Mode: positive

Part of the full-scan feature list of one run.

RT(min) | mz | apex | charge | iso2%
17.34 | 698.604 | 1.3e2 | - | -
17.34 | 714.607 | 1.2e2 | - | -
17.34 | 483.445 | 1.1e2 | - | -
17.34 | 647.594 | 1.1e2 | - | -
17.34 | 474.380 | 8.7e1 | - | -
17.34 | 436.374 | 7.1e1 | - | -
17.35 | 569.469 | 1.5e2 | - | -
17.35 | 581.471 | 1.5e2 | - | -
17.35 | 544.449 | 1.2e2 | - | -
17.35 | 367.306 | 6.4e1 | - | -
17.35 | 704.526 | 6.1e1 | - | -
17.35 | 402.285 | 5.8e1 | - | -
17.35 | 1021.838 | 5.6e1 | - | -
17.35 | 716.688 | 5.6e1 | - | -
17.35 | 718.706 | 4.9e1 | - | -
17.36 | 542.426 | 1.7e2 | - | -
17.36 | 499.393 | 1.6e2 | - | -
17.36 | 539.521 | 1.3e2 | - | -
17.36 | 747.537 | 1.2e2 | 1 | -
17.36 | 536.167 | 5.3e1 | - | -
17.36 | 1023.862 | 4.5e1 | - | -
17.37 | 435.353 | 1.1e2 | - | -
17.37 | 540.536 | 1.1e2 | 1 | -
17.37 | 511.490 | 8.7e1 | - | -
17.37 | 569.567 | 7.1e1 | - | -
17.37 | 542.547 | 5.1e1 | - | -
17.37 | 432.336 | 4.2e1 | - | -
17.38 | 520.454 | 1.6e2 | - | -
17.38 | 700.584 | 1.6e2 | - | -
17.38 | 622.613 | 1.6e2 | - | -
17.38 | 452.388 | 1.3e2 | - | -
17.38 | 544.459 | 1.2e2 | - | -
17.38 | 652.556 | 1.1e2 | - | -
17.38 | 540.439 | 1.1e2 | - | -
17.38 | 680.473 | 8.1e1 | - | -
17.39 | 466.411 | 1.3e2 | - | -
17.39 | 525.498 | 1.3e2 | - | -
17.39 | 724.608 | 7.7e1 | - | -
17.39 | 949.729 | 6.4e1 | - | -
17.39 | 709.528 | 1.6e2 | - | -
17.39 | 478.417 | 1.0e2 | - | -
17.39 | 725.601 | 9.5e1 | - | -
17.39 | 511.393 | 9.3e1 | - | -
17.39 | 486.389 | 9.0e1 | - | -
17.39 | 685.428 | 8.9e1 | - | -
17.39 | 740.636 | 8.2e1 | - | -
17.39 | 612.171 | 5.8e1 | - | -
17.40 | 453.396 | 1.3e2 | - | -
17.40 | 612.163 | 8.6e1 | - | -
17.40 | 430.315 | 5.8e1 | - | -
17.40 | 791.603 | 5.7e1 | - | -
17.41 | 645.534 | 1.6e2 | - | -
17.41 | 662.630 | 1.4e2 | - | -
17.41 | 391.288 | 1.3e2 | - | -
17.41 | 490.408 | 1.2e2 | - | -
17.41 | 526.524 | 9.9e1 | - | -
17.41 | 948.726 | 8.8e1 | - | -
17.41 | 556.561 | 5.3e1 | - | -
17.41 | 349.282 | 4.8e1 | - | -
17.42 | 610.599 | 1.6e2 | - | -
17.42 | 635.580 | 1.3e2 | - | -
17.42 | 696.578 | 1.2e2 | - | -
17.42 | 657.555 | 1.2e2 | - | -
17.42 | 497.463 | 1.2e2 | - | -
17.42 | 909.670 | 8.9e1 | - | -
17.42 | 725.612 | 7.5e1 | - | -
17.42 | 788.609 | 6.9e1 | - | -
17.42 | 907.718 | 5.2e1 | - | -
17.42 | 354.277 | 4.9e1 | - | -
17.43 | 554.544 | 1.6e2 | - | -
17.43 | 904.689 | 1.4e2 | 1 | -
17.43 | 518.434 | 1.4e2 | - | -
17.43 | 643.539 | 1.3e2 | - | -
17.43 | 478.411 | 1.1e2 | - | -
17.43 | 581.573 | 9.4e1 | - | -
17.43 | 874.679 | 7.3e1 | - | -
17.43 | 965.795 | 3.8e1 | - | -
17.44 | 582.585 | 1.6e2 | - | -
17.44 | 510.481 | 1.4e2 | - | -
17.44 | 481.434 | 1.3e2 | - | -
17.44 | 726.620 | 1.2e2 | - | -
17.44 | 335.274 | 1.2e2 | - | -
17.44 | 394.330 | 8.5e1 | - | -
17.44 | 790.603 | 7.2e1 | - | -
17.44 | 745.578 | 6.5e1 | - | -
17.44 | 597.613 | 6.0e1 | - | -
17.44 | 402.290 | 4.9e1 | - | -
17.44 | 613.505 | 1.5e2 | - | -
17.44 | 659.535 | 1.5e2 | - | -
17.44 | 671.566 | 1.2e2 | - | -
17.44 | 433.337 | 1.1e2 | - | -
17.44 | 721.584 | 9.9e1 | - | -
17.44 | 525.409 | 9.1e1 | - | -
17.44 | 486.379 | 8.7e1 | - | -
17.44 | 865.619 | 8.6e1 | - | -
17.44 | 422.351 | 7.4e1 | - | -
17.44 | 704.542 | 7.3e1 | - | -
17.44 | 786.614 | 6.0e1 | - | -
17.44 | 906.706 | 5.9e1 | - | -
17.44 | 418.318 | 5.7e1 | - | -
17.44 | 472.371 | 5.6e1 | - | -
17.44 | 369.307 | 5.1e1 | - | -
17.44 | 413.368 | 5.0e1 | - | -
17.44 | 392.298 | 4.9e1 | - | -
17.44 | 831.655 | 4.7e1 | - | -
17.45 | 702.555 | 1.7e2 | - | -
17.45 | 530.438 | 1.5e2 | - | -
17.45 | 431.324 | 1.1e2 | - | -
17.45 | 553.434 | 9.7e1 | - | -
17.45 | 500.402 | 8.0e1 | - | -
17.45 | 470.438 | 7.9e1 | - | -
17.45 | 739.606 | 7.0e1 | - | -
17.45 | 367.311 | 6.0e1 | - | -
17.45 | 837.586 | 5.4e1 | - | -
17.45 | 368.298 | 5.4e1 | - | -
17.45 | 830.641 | 5.2e1 | - | -
17.46 | 611.504 | 1.3e2 | - | -
17.46 | 381.317 | 9.3e1 | - | -
17.46 | 489.325 | 8.0e1 | - | -
17.46 | 474.373 | 8.0e1 | - | -
17.46 | 723.611 | 7.8e1 | - | -
17.46 | 460.358 | 7.7e1 | - | -
17.46 | 759.575 | 5.5e1 | - | -
17.47 | 702.546 | 1.6e2 | - | -
17.47 | 568.557 | 1.4e2 | - | -
17.47 | 462.384 | 1.2e2 | - | -
17.47 | 525.502 | 1.1e2 | - | -
17.47 | 568.464 | 1.1e2 | - | -
17.47 | 821.590 | 1.1e2 | - | -
17.47 | 512.501 | 9.4e1 | - | -
17.47 | 755.607 | 6.9e1 | - | -
17.47 | 787.613 | 6.0e1 | - | -
17.47 | 583.593 | 6.0e1 | - | -
17.47 | 434.348 | 5.2e1 | - | -
17.48 | 508.462 | 1.7e2 | - | -
17.48 | 423.346 | 1.3e2 | - | -
17.48 | 777.569 | 1.2e2 | - | -
17.48 | 690.680 | 8.1e1 | - | -
17.48 | 427.297 | 6.2e1 | - | -
17.48 | 426.379 | 6.1e1 | - | -
17.48 | 772.228 | 5.2e1 | - | -
17.49 | 646.600 | 1.6e2 | - | -
17.49 | 541.439 | 1.6e2 | - | -
17.49 | 599.496 | 1.6e2 | - | -
17.49 | 699.584 | 1.5e2 | - | -
17.49 | 539.514 | 1.3e2 | - | -
17.49 | 710.600 | 1.0e2 | - | -
17.49 | 403.293 | 8.0e1 | - | -
17.49 | 420.333 | 8.0e1 | - | -
17.49 | 754.654 | 7.4e1 | - | -
17.49 | 993.786 | 5.4e1 | - | -
17.50 | 498.389 | 1.5e2 | - | -
17.50 | 453.404 | 1.5e2 | - | -
17.50 | 626.542 | 1.4e2 | - | -
17.50 | 669.563 | 9.8e1 | - | -
17.50 | 500.392 | 8.7e1 | - | -
17.50 | 502.412 | 8.6e1 | - | -
17.50 | 554.437 | 8.5e1 | - | -
17.50 | 793.553 | 8.0e1 | - | -
17.50 | 717.560 | 7.9e1 | - | -
17.50 | 354.281 | 5.2e1 | - | -
17.50 | 527.530 | 4.6e1 | - | -
17.50 | 492.427 | 1.4e2 | - | -
17.50 | 558.473 | 1.4e2 | - | -
17.50 | 733.540 | 1.3e2 | 1 | -
17.50 | 540.535 | 1.3e2 | - | -
17.50 | 667.565 | 1.3e2 | - | -
17.50 | 478.412 | 1.2e2 | - | -
17.50 | 464.393 | 1.1e2 | - | -
17.50 | 742.609 | 1.0e2 | - | -
17.50 | 727.611 | 9.4e1 | - | -
17.50 | 706.682 | 7.0e1 | - | -
17.51 | 609.591 | 1.2e2 | - | -
17.51 | 431.330 | 1.1e2 | - | -
17.51 | 733.551 | 1.1e2 | - | -
17.51 | 446.332 | 8.3e1 | - | -
17.51 | 444.342 | 6.8e1 | - | -
17.51 | 497.370 | 6.7e1 | - | -
17.51 | 430.317 | 5.8e1 | - | -
17.51 | 773.239 | 4.7e1 | - | -
17.51 | 1027.859 | 4.7e1 | - | -
17.52 | 689.524 | 1.3e2 | - | -
17.52 | 471.364 | 1.1e2 | - | -
17.52 | 688.190 | 8.7e1 | - | -
17.53 | 561.492 | 1.5e2 | - | -
17.53 | 726.614 | 1.1e2 | - | -
17.53 | 415.293 | 1.1e2 | - | -
17.53 | 457.346 | 8.8e1 | - | -
17.53 | 533.359 | 8.6e1 | - | -
17.53 | 436.372 | 8.0e1 | - | -
17.53 | 448.360 | 7.7e1 | - | -
17.53 | 665.676 | 5.7e1 | - | -
17.54 | 512.408 | 1.6e2 | - | -
17.54 | 699.207 | 1.3e2 | - | -
17.54 | 567.543 | 1.1e2 | - | -
17.54 | 476.399 | 1.1e2 | - | -
17.54 | 700.209 | 1.0e2 | - | -
17.54 | 462.377 | 1.0e2 | - | -
17.54 | 525.409 | 8.9e1 | - | -
17.54 | 705.514 | 8.3e1 | - | -
17.54 | 737.607 | 6.3e1 | - | -
17.54 | 774.231 | 5.3e1 | - | -
17.55 | 654.558 | 1.6e2 | - | -
17.55 | 670.570 | 1.5e2 | - | -
17.55 | 539.426 | 1.1e2 | - | -
17.55 | 581.571 | 1.1e2 | - | -
17.55 | 434.354 | 5.6e1 | - | -
17.55 | 659.548 | 1.6e2 | - | -
17.55 | 672.571 | 1.6e2 | - | -
17.56 | 532.454 | 1.5e2 | - | -
17.56 | 688.652 | 1.0e2 | - | -
17.56 | 715.591 | 9.2e1 | - | -
17.56 | 448.367 | 8.9e1 | - | -
17.56 | 702.679 | 5.8e1 | - | -
17.56 | 748.544 | 5.5e1 | - | -
17.57 | 556.444 | 1.6e2 | - | -
17.57 | 647.576 | 1.4e2 | - | -
17.57 | 422.350 | 7.3e1 | - | -
17.58 | 574.507 | 1.7e2 | - | -
17.58 | 712.598 | 1.3e2 | - | -
17.58 | 530.432 | 1.3e2 | - | -
17.58 | 653.548 | 1.2e2 | - | -
17.58 | 708.497 | 5.5e1 | - | -
17.58 | 718.702 | 5.2e1 | - | -
17.58 | 291.248 | 3.8e1 | - | -
17.59 | 774.591 | 5.2e1 | - | -
17.59 | 418.321 | 5.0e1 | - | -
17.59 | 367.307 | 5.0e1 | - | -
17.60 | 273.163 | 1.4e2 | - | -
17.60 | 683.562 | 1.0e2 | - | -
17.60 | 638.644 | 9.1e1 | - | -
17.60 | 145.986 | 5.2e1 | - | -
17.60 | 105.954 | 1.2e2 | - | -
17.60 | 415.298 | 1.2e2 | - | -
17.60 | 489.323 | 9.9e1 | - | -
17.60 | 488.395 | 9.5e1 | - | -
17.60 | 706.708 | 6.1e1 | - | -
17.60 | 402.285 | 5.9e1 | - | -
17.60 | 426.372 | 5.6e1 | - | -
17.60 | 444.334 | 5.4e1 | - | -
17.60 | 359.235 | 5.4e1 | - | -
17.61 | 527.424 | 1.7e2 | - | -
17.61 | 558.467 | 1.6e2 | - | -
17.61 | 612.515 | 1.6e2 | - | -
17.61 | 474.374 | 1.1e2 | - | -
17.61 | 596.601 | 1.1e2 | - | -
17.61 | 742.616 | 7.9e1 | - | -
17.61 | 523.842 | 4.8e1 | - | -
17.62 | 357.256 | 1.7e2 | - | -
17.62 | 680.670 | 7.9e1 | - | -
17.63 | 686.589 | 1.5e2 | - | -
17.63 | 425.363 | 1.2e2 | - | -
17.63 | 675.526 | 7.5e1 | - | -
17.63 | 406.316 | 5.5e1 | - | -
17.63 | 331.202 | 4.9e1 | - | -
17.64 | 429.310 | 1.6e2 | - | -
17.64 | 602.538 | 1.5e2 | - | -
17.64 | 639.530 | 1.4e2 | - | -
17.64 | 657.547 | 1.4e2 | - | -
17.64 | 516.422 | 1.2e2 | - | -
17.64 | 415.292 | 1.1e2 | - | -
17.64 | 313.230 | 9.5e1 | - | -
17.64 | 713.584 | 8.7e1 | - | -
17.64 | 700.213 | 7.1e1 | - | -
17.64 | 722.559 | 6.5e1 | - | -
17.65 | 450.382 | 9.6e1 | - | -
17.66 | 541.438 | 1.7e2 | - | -
17.66 | 546.471 | 1.7e2 | - | -
17.66 | 726.621 | 1.1e2 | - | -
17.66 | 704.685 | 6.9e1 | - | -
17.66 | 706.512 | 6.0e1 | - | -
17.66 | 215.122 | 5.8e1 | - | -
17.66 | 518.431 | 1.6e2 | - | -
17.66 | 478.418 | 1.5e2 | - | -
17.66 | 654.551 | 1.4e2 | - | -
17.66 | 554.546 | 1.4e2 | - | -
17.66 | 669.548 | 1.2e2 | - | -
17.66 | 721.572 | 1.1e2 | - | -
17.66 | 689.527 | 8.5e1 | - | -
17.66 | 717.560 | 8.2e1 | - | -
17.66 | 368.294 | 5.9e1 | - | -
17.66 | 509.360 | 5.6e1 | - | -
17.67 | 582.580 | 1.6e2 | - | -
17.67 | 540.429 | 1.2e2 | - | -
17.67 | 790.239 | 1.2e2 | - | -
17.67 | 539.425 | 1.1e2 | - | -
17.67 | 791.241 | 1.1e2 | 1 | -
17.67 | 408.337 | 1.1e2 | - | -
17.67 | 380.318 | 8.4e1 | - | -
17.67 | 909.713 | 6.4e1 | - | -
17.68 | 555.447 | 1.6e2 | - | -
17.68 | 568.557 | 1.4e2 | - | -
17.68 | 643.534 | 1.4e2 | - | -
17.68 | 514.419 | 1.1e2 | - | -
17.68 | 682.576 | 1.0e2 | - | -
17.68 | 381.315 | 8.4e1 | - | -
17.68 | 446.334 | 8.0e1 | - | -
17.69 | 439.384 | 1.5e2 | - | -
17.69 | 464.401 | 1.3e2 | - | -
17.69 | 511.477 | 1.3e2 | - | -
17.69 | 397.340 | 1.2e2 | - | -
17.69 | 411.353 | 1.1e2 | - | -
17.69 | 690.667 | 1.0e2 | - | -
17.69 | 652.664 | 9.3e1 | - | -
17.69 | 744.575 | 8.0e1 | - | -
17.69 | 717.550 | 7.9e1 | - | -
17.69 | 729.588 | 7.7e1 | - | -
17.69 | 637.635 | 7.2e1 | - | -
17.69 | 745.586 | 7.0e1 | - | -
17.69 | 759.587 | 5.9e1 | - | -
17.70 | 504.423 | 1.4e2 | - | -
17.70 | 567.457 | 1.4e2 | - | -
17.70 | 612.510 | 1.4e2 | - | -
17.70 | 568.568 | 1.3e2 | - | -
17.70 | 671.554 | 1.3e2 | - | -
17.70 | 516.431 | 1.3e2 | - | -
17.70 | 678.671 | 1.1e2 | - | -
17.70 | 705.547 | 1.0e2 | - | -
17.70 | 500.400 | 9.3e1 | - | -
17.70 | 486.388 | 9.2e1 | - | -
17.70 | 713.598 | 8.6e1 | - | -
17.70 | 740.628 | 8.3e1 | - | -
17.70 | 403.301 | 6.7e1 | - | -
17.70 | 432.339 | 5.9e1 | - | -
17.70 | 456.436 | 5.2e1 | - | -
17.70 | 773.623 | 4.7e1 | - | -
17.71 | 632.588 | 1.7e2 | - | -
17.71 | 409.344 | 1.7e2 | - | -
17.71 | 395.328 | 1.4e2 | - | -
17.71 | 703.546 | 1.2e2 | - | -
17.71 | 733.548 | 8.8e1 | - | -
17.71 | 570.571 | 6.6e1 | - | -
17.71 | 579.542 | 1.5e2 | - | -
17.71 | 480.424 | 1.5e2 | - | -
17.71 | 525.498 | 1.5e2 | - | -
17.71 | 541.432 | 1.5e2 | - | -
17.71 | 492.424 | 1.5e2 | - | -
17.71 | 643.546 | 1.3e2 | - | -
17.71 | 395.331 | 1.3e2 | - | -
17.71 | 653.535 | 1.3e2 | - | -
17.71 | 568.463 | 1.1e2 | - | -
17.71 | 217.101 | 1.1e2 | - | -
17.71 | 707.534 | 1.1e2 | - | -
17.71 | 474.382 | 8.6e1 | - | -
17.71 | 432.333 | 8.1e1 | - | -
17.71 | 427.390 | 6.3e1 | - | -
17.71 | 291.248 | 5.8e1 | - | -
17.71 | 973.811 | 5.0e1 | - | -
17.71 | 1035.886 | 5.0e1 | - | -
17.72 | 499.389 | 1.7e2 | 1 | -
17.72 | 431.326 | 1.7e2 | - | -
17.72 | 494.446 | 1.5e2 | - | -
17.72 | 478.412 | 1.4e2 | - | -
17.72 | 544.456 | 1.4e2 | - | -
17.72 | 490.414 | 1.4e2 | - | -
17.72 | 596.602 | 1.3e2 | - | -
17.72 | 471.359 | 1.2e2 | - | -
17.72 | 668.583 | 1.2e2 | - | -
17.72 | 411.348 | 1.2e2 | - | -
17.72 | 335.274 | 1.1e2 | - | -
17.72 | 497.466 | 1.1e2 | - | -
17.72 | 457.340 | 1.0e2 | - | -
17.72 | 514.407 | 9.8e1 | - | -
17.72 | 460.361 | 8.2e1 | - | -
17.72 | 394.332 | 8.0e1 | - | -
17.72 | 1033.859 | 5.0e1 | - | -
17.73 | 618.584 | 1.6e2 | - | -
17.73 | 417.310 | 1.5e2 | - | -
17.73 | 701.579 | 1.5e2 | - | -
17.73 | 397.336 | 1.4e2 | - | -
17.73 | 553.529 | 1.3e2 | - | -
17.73 | 644.595 | 1.3e2 | - | -
17.73 | 512.498 | 1.1e2 | - | -
17.73 | 511.390 | 8.8e1 | - | -
17.73 | 383.326 | 8.8e1 | - | -
17.73 | 380.326 | 7.7e1 | - | -
17.73 | 406.324 | 6.9e1 | - | -
17.73 | 969.795 | 6.1e1 | - | -
17.73 | 523.850 | 6.0e1 | - | -
17.73 | 625.632 | 5.9e1 | - | -
17.73 | 788.607 | 5.5e1 | - | -
17.73 | 1047.887 | 5.4e1 | - | -
17.73 | 999.856 | 5.1e1 | - | -
17.73 | 584.603 | 4.8e1 | - | -
17.74 | 443.328 | 1.7e2 | - | -
17.74 | 452.393 | 1.5e2 | - | -
17.74 | 437.368 | 1.4e2 | - | -
17.74 | 558.467 | 1.4e2 | - | -
17.74 | 596.490 | 1.4e2 | - | -
17.74 | 610.615 | 1.3e2 | - | -
17.74 | 660.620 | 1.2e2 | - | -
17.74 | 683.572 | 1.1e2 | - | -
17.74 | 674.638 | 1.0e2 | - | -
17.74 | 688.652 | 1.0e2 | - | -
17.74 | 448.363 | 8.6e1 | - | -
17.74 | 610.182 | 7.7e1 | - | -
17.74 | 677.639 | 7.6e1 | - | -
17.74 | 718.554 | 6.1e1 | - | -
17.74 | 418.319 | 5.5e1 | - | -
17.75 | 648.627 | 1.6e2 | - | -
